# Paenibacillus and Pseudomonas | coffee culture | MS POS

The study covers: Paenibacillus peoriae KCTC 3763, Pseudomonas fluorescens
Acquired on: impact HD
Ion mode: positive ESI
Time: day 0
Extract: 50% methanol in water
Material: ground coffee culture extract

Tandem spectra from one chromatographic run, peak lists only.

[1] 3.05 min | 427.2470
83.9966 (95)
86.0491 (1000)
87.0519 (87)
120.0404 (81)
136.0387 (79)
154.0893 (85)
163.0059 (75)
169.1027 (85)
183.1201 (161)
195.0600 (110)
197.1016 (790)
198.1031 (98)
203.1129 (213)
211.1194 (111)
225.0992 (114)
267.1310 (80)
328.2096 (94)
425.1696 (220)

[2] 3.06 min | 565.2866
110.0292 (746)
111.0332 (64)
155.0591 (266)
156.0435 (1000)
159.0586 (830)
160.0620 (91)
181.1423 (84)
197.1014 (81)
324.1293 (78)
325.1163 (120)
342.1435 (120)
520.2647 (126)
548.2543 (60)
562.2241 (116)
562.3147 (78)
563.2097 (112)
563.2646 (92)
565.2854 (273)

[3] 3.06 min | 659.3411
98.0513 (175)
110.0285 (277)
120.0406 (302)
141.0653 (215)
156.0432 (159)
163.0070 (414)
169.0657 (428)
195.0583 (152)
199.0804 (204)
227.0782 (247)
229.0937 (154)
253.1088 (276)
316.1507 (153)
344.1689 (1000)
656.2916 (576)
657.2612 (544)
657.3238 (696)
659.3382 (648)

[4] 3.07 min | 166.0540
94.0185 (45)
104.0057 (68)
105.0137 (73)
109.0100 (263)
110.0177 (34)
120.0033 (39)
122.0206 (37)
123.0058 (87)
124.0361 (195)
133.0145 (533)
134.0179 (71)
140.0336 (41)
147.0325 (34)
148.0410 (1000)
149.0447 (103)
151.0285 (92)
152.0594 (55)
166.0543 (308)

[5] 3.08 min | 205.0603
80.9860 (223)
108.9862 (264)
120.0398 (229)
122.0201 (304)
123.0155 (510)
130.0271 (211)
133.0140 (567)
134.0216 (253)
146.0248 (424)
147.0585 (263)
148.0404 (1000)
158.0275 (709)
160.0431 (540)
161.0389 (403)
162.0578 (384)
176.0401 (372)
178.0564 (470)
205.0622 (414)

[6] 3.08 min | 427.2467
86.0489 (1000)
110.0278 (131)
120.0409 (192)
136.0381 (136)
137.0239 (141)
154.0901 (218)
163.0073 (170)
166.0566 (143)
188.0430 (155)
195.0591 (256)
197.1008 (766)
203.1125 (238)
216.0980 (257)
267.1291 (355)
313.1390 (304)
424.1736 (170)
425.1683 (476)
425.1961 (359)

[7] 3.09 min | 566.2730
110.0291 (1000)
120.0406 (131)
155.0588 (369)
156.0430 (931)
159.0589 (943)
160.0633 (105)
163.0061 (180)
181.1398 (213)
225.1348 (111)
324.1293 (127)
342.1410 (166)
520.2654 (202)
521.2688 (114)
563.2028 (158)
563.2422 (202)
563.3311 (121)
564.2224 (427)
564.3357 (209)

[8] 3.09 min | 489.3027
70.0128 (123)
84.0331 (137)
86.0486 (314)
98.0507 (192)
110.0283 (162)
120.0408 (223)
152.0725 (643)
163.0070 (199)
180.0727 (438)
183.1197 (188)
189.0257 (134)
195.0583 (256)
209.1008 (191)
227.1134 (216)
231.1257 (130)
486.1996 (295)
487.2130 (439)
489.3038 (1000)

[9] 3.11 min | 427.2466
80.9847 (193)
86.0487 (1000)
120.0423 (351)
137.0240 (203)
154.0887 (217)
157.1001 (495)
185.1001 (362)
195.0609 (395)
197.1003 (552)
231.0871 (242)
267.1292 (236)
269.1118 (234)
281.1305 (238)
313.1359 (303)
410.1584 (192)
424.1733 (221)
425.1723 (683)
425.2425 (282)

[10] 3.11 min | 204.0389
95.0145 (162)
118.0250 (645)
130.0271 (427)
133.0152 (423)
144.0443 (186)
145.0311 (206)
146.0251 (313)
147.0316 (168)
148.0411 (1000)
158.0273 (794)
159.0348 (232)
160.0419 (347)
161.0353 (219)
175.0331 (208)
176.0394 (393)
178.0565 (302)
202.0607 (291)
204.0393 (861)

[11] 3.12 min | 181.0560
83.0000 (50)
94.0194 (53)
95.0152 (139)
109.0334 (169)
111.0030 (250)
111.0494 (217)
121.0347 (64)
122.0204 (93)
123.0151 (65)
125.0329 (52)
137.0372 (53)
138.0424 (1000)
139.0027 (236)
139.0495 (636)
140.0113 (51)
141.0220 (89)
154.0304 (54)
181.0564 (157)

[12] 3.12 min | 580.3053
86.0491 (220)
110.0280 (161)
170.0609 (272)
183.0835 (437)
197.1011 (1000)
198.1044 (126)
211.0825 (250)
225.0998 (472)
228.1116 (366)
339.1514 (138)
407.2203 (444)
452.2437 (575)
453.2467 (149)
563.2769 (119)
577.2364 (201)
577.3129 (148)
578.2314 (328)
578.2777 (222)

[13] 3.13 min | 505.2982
70.0135 (76)
141.0295 (69)
152.0729 (580)
153.0760 (56)
155.0480 (53)
180.0721 (390)
181.0755 (45)
183.1199 (93)
209.1027 (100)
211.1187 (46)
240.1473 (34)
328.2083 (37)
360.2136 (34)
406.2248 (135)
407.2281 (34)
502.1932 (38)
503.2086 (38)
505.2982 (1000)

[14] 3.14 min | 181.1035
83.0012 (44)
94.0190 (41)
95.0158 (121)
109.0329 (171)
110.0420 (51)
111.0038 (43)
111.0498 (171)
121.0363 (43)
123.0170 (48)
125.0315 (48)
137.0349 (107)
138.0422 (1000)
139.0037 (52)
139.0496 (471)
140.0519 (41)
141.0208 (27)
166.0781 (43)
181.1038 (125)

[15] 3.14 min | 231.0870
121.0361 (436)
159.0570 (129)
160.0432 (114)
167.0529 (180)
173.0287 (123)
174.0363 (242)
174.0587 (134)
185.0694 (120)
186.0621 (167)
187.0660 (171)
188.0527 (183)
189.0613 (166)
190.0332 (138)
199.0585 (188)
201.0285 (245)
215.0566 (1000)
216.0605 (495)
229.1117 (121)

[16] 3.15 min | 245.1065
121.0258 (811)
160.0430 (703)
172.0452 (1000)
174.0593 (801)
184.0457 (724)
186.0599 (781)
187.0581 (974)
188.0424 (770)
188.0740 (688)
198.0654 (708)
199.0580 (716)
200.0784 (936)
201.0792 (707)
202.0596 (802)
216.0760 (729)
226.0624 (766)
228.0793 (714)
243.1269 (711)

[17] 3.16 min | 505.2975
70.0136 (85)
83.0008 (42)
95.9993 (43)
141.0297 (108)
152.0727 (518)
153.0764 (47)
161.0271 (52)
180.0723 (374)
181.0749 (64)
183.1195 (71)
209.1025 (93)
211.1192 (47)
328.2088 (43)
395.1804 (94)
406.2241 (151)
502.1890 (51)
503.2116 (66)
505.2984 (1000)

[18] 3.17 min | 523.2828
86.0485 (296)
110.0288 (1000)
120.0408 (745)
121.0447 (147)
163.0059 (169)
209.0773 (128)
227.0897 (821)
228.0910 (130)
233.1419 (205)
235.1190 (138)
261.1033 (139)
408.2052 (122)
520.2077 (260)
520.3060 (168)
521.1935 (386)
521.2266 (303)
521.2891 (312)
523.2839 (324)

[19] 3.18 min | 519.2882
86.0486 (106)
110.0287 (209)
120.0411 (1000)
152.0725 (237)
156.0428 (99)
163.0078 (131)
165.0706 (141)
180.0726 (209)
197.1015 (116)
227.0894 (114)
233.1417 (134)
261.1022 (265)
276.1145 (177)
278.1331 (101)
408.2052 (95)
516.2040 (229)
517.1987 (231)
517.2307 (220)

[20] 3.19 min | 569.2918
86.0475 (59)
110.0285 (108)
136.0380 (54)
152.0726 (309)
156.0420 (66)
180.0724 (180)
183.1195 (84)
211.1172 (69)
216.0985 (242)
231.0897 (52)
259.0869 (70)
328.2088 (102)
341.1608 (54)
456.2051 (99)
566.2038 (121)
566.2521 (115)
567.2371 (140)
569.2950 (1000)

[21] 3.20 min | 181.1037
72.0307 (39)
109.0341 (78)
111.0027 (21)
111.0498 (46)
120.9894 (28)
121.0362 (32)
123.0150 (64)
123.0519 (37)
124.0249 (23)
125.0324 (24)
137.0343 (1000)
138.0408 (217)
139.0496 (141)
151.0519 (181)
152.0602 (516)
153.0644 (63)
166.0780 (25)
181.1039 (156)

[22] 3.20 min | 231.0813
121.0354 (293)
148.0416 (170)
158.0635 (203)
160.0428 (394)
173.0286 (223)
173.0537 (205)
175.0447 (337)
176.0406 (181)
186.0622 (268)
187.0578 (187)
188.0526 (226)
188.0757 (206)
189.0563 (179)
201.0282 (169)
215.0553 (624)
216.0571 (526)
229.0748 (214)
231.0827 (1000)

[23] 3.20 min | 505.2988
70.0131 (112)
86.0499 (101)
120.0404 (144)
147.0092 (111)
152.0729 (516)
163.0071 (144)
180.0722 (415)
183.1186 (116)
195.0614 (129)
209.1028 (135)
214.0803 (105)
345.1560 (112)
395.1770 (130)
406.2245 (143)
502.2058 (215)
503.1848 (216)
503.2415 (221)
505.2990 (1000)

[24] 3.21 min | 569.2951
80.9854 (120)
86.0499 (123)
110.0290 (220)
120.0410 (187)
136.0390 (156)
152.0728 (337)
156.0435 (122)
163.0064 (140)
180.0733 (201)
183.1187 (119)
195.0591 (120)
216.0987 (305)
233.1063 (123)
313.1630 (169)
456.2048 (127)
566.2427 (306)
567.2581 (339)
569.2945 (1000)

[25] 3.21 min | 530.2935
70.0136 (155)
86.0484 (171)
110.0294 (202)
120.0407 (258)
127.0488 (301)
136.0356 (169)
155.0473 (225)
163.0062 (1000)
164.0112 (158)
177.0246 (668)
178.0555 (154)
195.0606 (229)
214.0842 (240)
229.1324 (460)
246.0937 (207)
270.0972 (155)
527.2256 (365)
528.2220 (623)

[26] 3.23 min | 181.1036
72.0299 (122)
95.0190 (71)
109.0328 (79)
111.0137 (207)
111.0495 (153)
119.0211 (72)
123.0167 (226)
123.0505 (66)
124.0335 (62)
137.0344 (1000)
138.0419 (566)
139.0498 (348)
151.0524 (393)
152.0597 (425)
153.0681 (97)
166.0780 (106)
179.0587 (75)
181.1033 (195)

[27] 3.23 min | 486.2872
83.9966 (238)
86.0488 (917)
101.0265 (193)
120.0412 (279)
128.1044 (250)
131.0795 (205)
132.0650 (218)
136.0385 (192)
152.0728 (313)
195.0605 (296)
197.1019 (392)
214.0816 (375)
227.1151 (521)
242.1289 (1000)
243.1128 (624)
260.1393 (209)
483.2099 (299)
484.1935 (511)

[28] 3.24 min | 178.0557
103.0106 (282)
120.0045 (395)
120.0403 (405)
121.0128 (284)
126.9885 (309)
132.0418 (287)
133.0140 (564)
134.0215 (976)
137.0335 (438)
138.0419 (290)
148.0408 (557)
149.0133 (546)
150.0567 (367)
158.0624 (306)
160.0421 (280)
176.0413 (309)
176.0770 (552)
178.0560 (1000)

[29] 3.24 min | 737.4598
98.0516 (603)
211.1545 (515)
212.1588 (85)
237.1365 (121)
239.1532 (534)
245.0910 (169)
338.2312 (462)
339.2348 (112)
395.2573 (279)
396.2621 (82)
578.3643 (97)
606.3633 (239)
607.3658 (82)
734.3087 (106)
734.3791 (86)
735.3184 (126)
735.4548 (120)
737.4606 (1000)

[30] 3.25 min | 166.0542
95.0030 (53)
96.0006 (66)
104.0063 (48)
108.0033 (70)
109.0097 (53)
118.0257 (42)
120.0398 (101)
121.0426 (49)
122.0184 (41)
122.0464 (39)
123.0033 (40)
132.0059 (57)
133.0149 (1000)
134.0174 (72)
146.0255 (57)
147.0317 (61)
148.0405 (278)
166.0546 (71)

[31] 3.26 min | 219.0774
132.0437 (347)
137.0348 (327)
147.0339 (467)
159.0466 (563)
160.0430 (437)
161.0278 (1000)
162.0573 (332)
163.0345 (326)
172.0458 (420)
174.0599 (524)
175.0653 (415)
176.0439 (434)
177.0598 (339)
190.0571 (429)
202.0592 (362)
203.0305 (337)
204.0534 (395)
219.0791 (727)

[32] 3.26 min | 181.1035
83.0111 (107)
97.0303 (69)
109.0346 (61)
110.0056 (267)
111.0134 (770)
122.0540 (64)
123.0163 (212)
125.0319 (1000)
126.0351 (64)
136.0732 (92)
137.0352 (510)
138.0429 (285)
139.0490 (120)
151.0515 (136)
152.0623 (208)
153.0661 (91)
166.0787 (80)
181.1051 (228)

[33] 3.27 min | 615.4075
86.0493 (321)
110.0295 (180)
120.0404 (317)
157.1013 (242)
171.0816 (244)
173.0975 (298)
183.0834 (454)
185.0993 (258)
201.0965 (667)
245.1644 (249)
272.1417 (466)
282.1638 (1000)
300.1758 (406)
343.2188 (192)
371.2177 (693)
484.3103 (216)
612.2475 (500)
613.2601 (664)

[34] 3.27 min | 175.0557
106.0226 (130)
107.0187 (192)
108.0020 (121)
120.0390 (147)
126.0049 (120)
130.0271 (224)
131.0243 (212)
132.0327 (489)
133.0142 (241)
133.0370 (200)
134.0220 (270)
145.0406 (678)
146.0485 (605)
147.0571 (429)
148.0402 (223)
160.0422 (114)
161.0501 (116)
175.0562 (1000)

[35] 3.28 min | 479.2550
86.0490 (96)
110.0292 (1000)
114.0868 (104)
120.0407 (343)
136.0388 (106)
156.0433 (127)
157.0637 (222)
163.0069 (90)
182.0882 (148)
190.0579 (93)
192.0754 (193)
195.0605 (112)
225.1349 (242)
227.0881 (95)
390.2047 (95)
476.2063 (272)
477.2078 (343)
477.2594 (204)

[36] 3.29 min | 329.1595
95.0051 (136)
123.0043 (152)
136.0385 (141)
137.0231 (382)
147.0088 (287)
149.0228 (149)
161.0273 (167)
188.0415 (191)
202.0608 (158)
213.0696 (165)
228.0770 (157)
283.1230 (139)
293.1365 (242)
310.1278 (146)
312.1054 (174)
327.1236 (272)
327.1582 (317)
329.1616 (1000)

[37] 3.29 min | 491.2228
86.0489 (68)
120.0411 (68)
147.0093 (726)
148.0123 (90)
213.0659 (297)
219.1244 (73)
251.0861 (65)
253.1017 (65)
265.1042 (67)
293.1374 (617)
294.1395 (179)
311.1490 (361)
312.1529 (97)
329.1612 (1000)
330.1630 (248)
331.1735 (151)
488.2064 (93)
489.2024 (125)

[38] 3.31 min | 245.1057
135.0537 (272)
144.0457 (264)
160.0415 (294)
172.0441 (466)
172.0818 (1000)
174.0585 (332)
175.0451 (289)
176.0422 (417)
190.0569 (252)
200.0803 (436)
201.0517 (293)
201.0768 (323)
202.0604 (294)
216.0779 (458)
228.0787 (408)
229.0750 (450)
230.0806 (343)
245.1060 (464)

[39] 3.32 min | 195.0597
83.0121 (49)
108.9979 (27)
110.0293 (218)
123.0034 (97)
138.0296 (1000)
139.0319 (58)
195.0602 (328)

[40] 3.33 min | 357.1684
86.0483 (133)
95.9993 (816)
103.0101 (112)
107.0069 (88)
120.0406 (1000)
137.0229 (152)
146.0247 (805)
147.0283 (99)
166.0550 (315)
174.0605 (98)
192.0377 (99)
207.0865 (117)
310.1291 (86)
338.1263 (91)
355.1181 (163)
355.1551 (251)
355.1898 (130)
357.1690 (600)

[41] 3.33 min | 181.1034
83.0115 (166)
95.0045 (58)
109.0335 (76)
110.0105 (58)
111.0134 (1000)
111.0504 (55)
121.0361 (63)
122.0223 (50)
123.0156 (96)
123.0487 (52)
125.0319 (163)
137.0336 (463)
138.0411 (78)
151.0513 (153)
152.0595 (168)
165.0585 (105)
166.0810 (56)
181.1033 (156)

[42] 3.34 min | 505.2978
70.0131 (178)
86.0490 (212)
120.0405 (152)
151.0416 (140)
152.0728 (455)
158.0856 (292)
163.0062 (168)
180.0706 (245)
217.0714 (153)
233.1410 (143)
235.1216 (720)
253.1699 (136)
406.2268 (151)
502.2050 (279)
503.1850 (349)
503.2177 (340)
503.2612 (334)
505.2998 (1000)

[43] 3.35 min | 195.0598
83.0122 (51)
108.9970 (43)
110.0293 (228)
123.0036 (129)
138.0296 (1000)
139.0326 (64)
195.0598 (319)

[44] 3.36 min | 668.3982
86.0492 (549)
163.0069 (203)
227.1525 (148)
284.1072 (135)
312.1034 (554)
313.1062 (108)
397.1995 (810)
398.2005 (203)
425.1949 (1000)
426.2000 (244)
510.2915 (107)
538.2845 (342)
539.2874 (131)
665.2593 (227)
665.3527 (156)
666.2373 (259)
666.2743 (279)
666.3184 (253)

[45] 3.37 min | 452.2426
86.0495 (103)
110.0291 (1000)
111.0313 (67)
150.0566 (56)
155.0582 (40)
156.0437 (122)
159.0581 (85)
195.0588 (40)
197.1017 (108)
198.1222 (40)
209.0764 (54)
222.0790 (39)
227.0903 (150)
271.1273 (47)
335.1931 (37)
363.1907 (100)
450.1829 (123)
452.2395 (77)

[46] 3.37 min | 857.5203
86.0489 (81)
110.0286 (101)
120.0418 (55)
163.0072 (105)
172.0765 (47)
184.0795 (43)
319.1278 (121)
320.1314 (41)
409.2386 (62)
490.2617 (55)
491.2607 (39)
561.3364 (85)
679.3616 (42)
854.3481 (142)
854.3997 (168)
855.3497 (151)
855.4056 (177)
857.5202 (1000)

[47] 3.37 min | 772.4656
86.0491 (47)
156.0430 (32)
163.0048 (22)
211.1171 (24)
235.0955 (23)
318.1294 (28)
403.2262 (37)
431.2231 (31)
613.3736 (57)
641.3680 (49)
659.3759 (69)
660.3829 (23)
769.3182 (44)
769.3706 (59)
770.2854 (65)
770.3647 (79)
770.4873 (84)
772.4662 (1000)

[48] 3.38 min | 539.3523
86.0489 (1000)
87.0525 (62)
131.0806 (38)
155.0478 (44)
183.0473 (61)
199.1529 (136)
227.1516 (64)
268.1464 (158)
269.1479 (33)
296.1440 (379)
297.1472 (83)
381.2391 (278)
382.2422 (59)
409.2359 (316)
410.2374 (70)
522.3242 (22)
536.2300 (20)
537.2346 (37)

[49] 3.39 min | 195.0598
83.0124 (64)
108.9968 (39)
110.0291 (244)
123.0036 (150)
138.0297 (1000)
139.0323 (62)
195.0601 (313)

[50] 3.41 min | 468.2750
70.0135 (180)
86.0484 (377)
120.0412 (137)
124.0477 (390)
151.0430 (136)
154.0537 (152)
155.0488 (155)
156.0685 (225)
172.0773 (1000)
173.0623 (222)
182.0900 (135)
188.0416 (148)
195.0608 (333)
214.0826 (170)
245.1080 (147)
465.2020 (344)
466.1801 (412)
466.2182 (663)

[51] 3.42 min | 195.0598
83.0121 (63)
108.9976 (34)
110.0293 (230)
123.0034 (115)
138.0299 (1000)
139.0325 (67)
195.0602 (301)

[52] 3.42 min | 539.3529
86.0489 (1000)
110.0279 (93)
120.0411 (93)
136.0391 (79)
163.0072 (76)
195.0591 (87)
199.1529 (159)
268.1442 (183)
296.1429 (407)
349.1977 (103)
363.2147 (103)
381.2401 (323)
409.2362 (299)
410.2415 (101)
536.2341 (134)
536.3265 (288)
537.2226 (215)
537.3311 (194)

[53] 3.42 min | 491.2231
86.0486 (94)
137.0230 (87)
147.0090 (629)
148.0134 (84)
161.0277 (81)
179.0881 (130)
195.0553 (104)
207.0870 (231)
213.0641 (88)
219.1254 (340)
293.1376 (209)
311.1490 (364)
312.1488 (86)
329.1607 (1000)
330.1630 (187)
488.2014 (139)
489.1946 (142)
489.2311 (151)

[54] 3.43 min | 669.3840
86.0486 (865)
87.0519 (85)
199.1539 (91)
227.1520 (87)
241.0606 (113)
245.1642 (342)
284.1058 (142)
312.1027 (677)
313.1073 (107)
397.1987 (957)
398.2029 (174)
425.1945 (1000)
426.1982 (262)
538.2827 (225)
666.2526 (110)
666.2993 (110)
667.2685 (141)
667.3160 (116)

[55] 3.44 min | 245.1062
121.0353 (113)
135.0549 (219)
160.0449 (126)
172.0440 (141)
174.0610 (133)
176.0415 (138)
187.0531 (121)
200.0453 (120)
201.0767 (183)
202.0602 (157)
213.0749 (144)
215.0562 (287)
228.0821 (114)
229.0733 (1000)
230.0808 (451)
243.0547 (116)
243.0919 (252)
245.1068 (734)

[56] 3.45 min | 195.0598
83.0123 (45)
108.9978 (38)
110.0292 (206)
123.0034 (107)
138.0296 (1000)
139.0328 (56)
195.0603 (296)

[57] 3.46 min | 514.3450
140.0714 (523)
154.0885 (952)
155.0930 (77)
157.1005 (755)
158.1032 (84)
163.0097 (78)
170.0857 (93)
171.1183 (1000)
195.0600 (85)
291.1879 (74)
309.2014 (272)
323.2180 (83)
327.2148 (288)
341.2313 (77)
511.2148 (85)
511.2812 (70)
512.1933 (171)
512.2325 (174)

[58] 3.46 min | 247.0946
80.9840 (152)
135.0548 (362)
136.0381 (152)
146.0235 (148)
160.0417 (184)
175.0569 (273)
176.0410 (146)
187.0567 (241)
188.0733 (174)
201.0758 (591)
202.0614 (168)
204.0544 (208)
213.0759 (180)
215.0556 (218)
228.0807 (181)
229.0737 (1000)
230.0799 (636)
245.1065 (915)

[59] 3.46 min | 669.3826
86.0488 (746)
120.0400 (304)
163.0080 (210)
199.1523 (158)
245.1638 (190)
284.1065 (174)
312.1061 (477)
338.1937 (351)
397.2001 (802)
398.2023 (173)
409.2353 (268)
425.1944 (1000)
426.1960 (260)
538.2834 (243)
666.2697 (310)
666.3193 (374)
667.2703 (443)
667.3749 (240)

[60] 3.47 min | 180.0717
91.0091 (104)
110.0158 (109)
117.0175 (178)
118.0236 (126)
122.0218 (126)
125.0321 (114)
133.0132 (256)
134.0254 (141)
134.0595 (110)
136.0395 (123)
136.0629 (166)
146.0235 (247)
147.0320 (1000)
148.0388 (109)
151.0381 (166)
162.0589 (427)
178.0554 (183)
180.0742 (176)

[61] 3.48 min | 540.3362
86.0489 (1000)
87.0519 (56)
132.0644 (46)
155.0473 (67)
183.0469 (77)
199.1537 (131)
227.1515 (62)
245.1644 (269)
246.1665 (39)
268.1462 (140)
269.1501 (20)
296.1436 (273)
297.1487 (48)
381.2385 (117)
409.2356 (92)
410.2404 (21)
538.1846 (25)
538.2352 (29)

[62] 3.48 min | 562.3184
110.0289 (36)
120.0406 (22)
204.0487 (22)
207.0867 (77)
223.0440 (23)
227.0897 (29)
245.0945 (40)
317.1432 (32)
318.1308 (35)
336.1395 (199)
337.1396 (28)
403.2234 (85)
431.2173 (29)
449.2310 (589)
450.2332 (161)
559.2205 (30)
560.2325 (58)
562.3201 (1000)

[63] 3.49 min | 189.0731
80.9849 (239)
117.0176 (163)
118.0255 (203)
121.0361 (914)
133.0140 (201)
134.0214 (256)
145.0422 (326)
146.0472 (551)
147.0330 (161)
147.0562 (152)
148.0399 (158)
159.0597 (292)
160.0647 (294)
161.0753 (302)
162.0577 (163)
171.0588 (176)
172.0493 (152)
189.0735 (1000)

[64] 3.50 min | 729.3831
86.0487 (229)
110.0292 (115)
120.0411 (382)
151.0410 (86)
163.0049 (144)
211.1175 (97)
226.0989 (90)
233.1418 (395)
234.1448 (75)
245.0912 (1000)
246.0927 (141)
247.0984 (76)
261.1391 (101)
372.1781 (178)
726.2790 (282)
726.3253 (299)
726.3747 (235)
727.3195 (383)

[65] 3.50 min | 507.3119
86.0492 (316)
95.9987 (272)
120.0398 (423)
136.0394 (196)
158.0845 (655)
195.0593 (394)
202.0568 (196)
221.1035 (265)
233.1400 (392)
235.1215 (1000)
263.1199 (210)
337.0954 (189)
392.2442 (272)
394.2216 (347)
504.2022 (373)
505.2012 (605)
505.3325 (657)
507.3150 (767)

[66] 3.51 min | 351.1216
91.0075 (44)
119.0084 (221)
147.0087 (1000)
148.0131 (92)
174.0607 (37)
177.0231 (50)
186.0614 (53)
188.0401 (49)
216.0784 (56)
226.0667 (43)
247.1057 (36)
248.1174 (85)
280.1119 (71)
307.1250 (42)
325.1421 (46)
349.1420 (79)
349.1798 (72)
351.1240 (68)

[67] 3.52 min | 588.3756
70.0130 (159)
86.0487 (146)
110.0307 (106)
120.0401 (192)
217.1088 (588)
218.1089 (126)
226.0950 (140)
229.1304 (179)
233.1425 (105)
245.1063 (1000)
246.1105 (165)
358.2018 (419)
359.2025 (122)
457.2735 (108)
585.2557 (256)
586.2182 (212)
586.2712 (318)
588.3682 (125)

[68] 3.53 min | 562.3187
86.0485 (108)
110.0294 (213)
120.0402 (118)
207.0863 (315)
227.0894 (212)
245.0916 (327)
267.1136 (92)
336.1391 (193)
358.1847 (129)
403.2215 (91)
449.2314 (532)
450.2341 (146)
559.2169 (126)
559.2533 (143)
560.1924 (207)
560.2332 (269)
560.2739 (196)
562.3184 (1000)

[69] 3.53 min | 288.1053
80.9850 (233)
137.0250 (237)
139.0492 (232)
160.0418 (268)
162.0613 (230)
164.0410 (227)
190.0585 (408)
204.0770 (220)
228.0771 (249)
230.0592 (277)
242.0614 (277)
242.0941 (307)
244.0792 (282)
270.0924 (247)
272.1059 (218)
286.0889 (431)
286.1250 (425)
288.1061 (1000)

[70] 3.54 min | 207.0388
79.0047 (104)
91.0080 (173)
103.0102 (74)
105.0266 (190)
107.0069 (89)
119.0091 (922)
120.9874 (74)
133.0273 (706)
134.0254 (73)
135.0074 (285)
137.0235 (81)
146.0015 (67)
161.0269 (1000)
162.0309 (87)
164.0155 (239)
165.0232 (271)
205.0741 (76)
207.0389 (754)

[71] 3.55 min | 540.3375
80.9858 (67)
86.0488 (1000)
155.0470 (54)
179.0866 (53)
195.0601 (77)
199.1537 (124)
207.0890 (79)
216.0763 (52)
227.1538 (79)
245.1659 (200)
268.1463 (116)
296.1435 (202)
381.2382 (141)
409.2366 (112)
537.2219 (93)
537.2610 (86)
537.3251 (57)
538.2453 (176)

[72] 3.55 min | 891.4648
86.0490 (98)
120.0413 (209)
156.0424 (105)
227.0792 (414)
311.1105 (109)
372.1831 (197)
390.1567 (203)
407.1848 (599)
408.1691 (1000)
409.1715 (231)
485.2719 (138)
888.3303 (110)
888.4026 (156)
888.4473 (138)
888.5104 (125)
889.3995 (159)
889.4590 (195)
889.5459 (488)

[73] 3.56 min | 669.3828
86.0490 (1000)
110.0287 (277)
120.0416 (285)
136.0388 (346)
163.0086 (458)
170.1227 (347)
176.0397 (277)
227.0811 (354)
245.1659 (381)
312.1047 (474)
397.1985 (608)
425.1974 (729)
426.2007 (278)
666.2933 (502)
666.3696 (468)
667.2508 (734)
667.3062 (757)
667.3784 (556)

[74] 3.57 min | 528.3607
153.1042 (37)
154.0889 (939)
155.0923 (95)
170.0860 (39)
171.1182 (1000)
172.1206 (116)
195.0579 (21)
305.2065 (54)
306.1931 (47)
323.2182 (210)
324.2134 (51)
341.2310 (208)
342.2319 (45)
445.1453 (21)
526.2202 (25)
526.2464 (28)
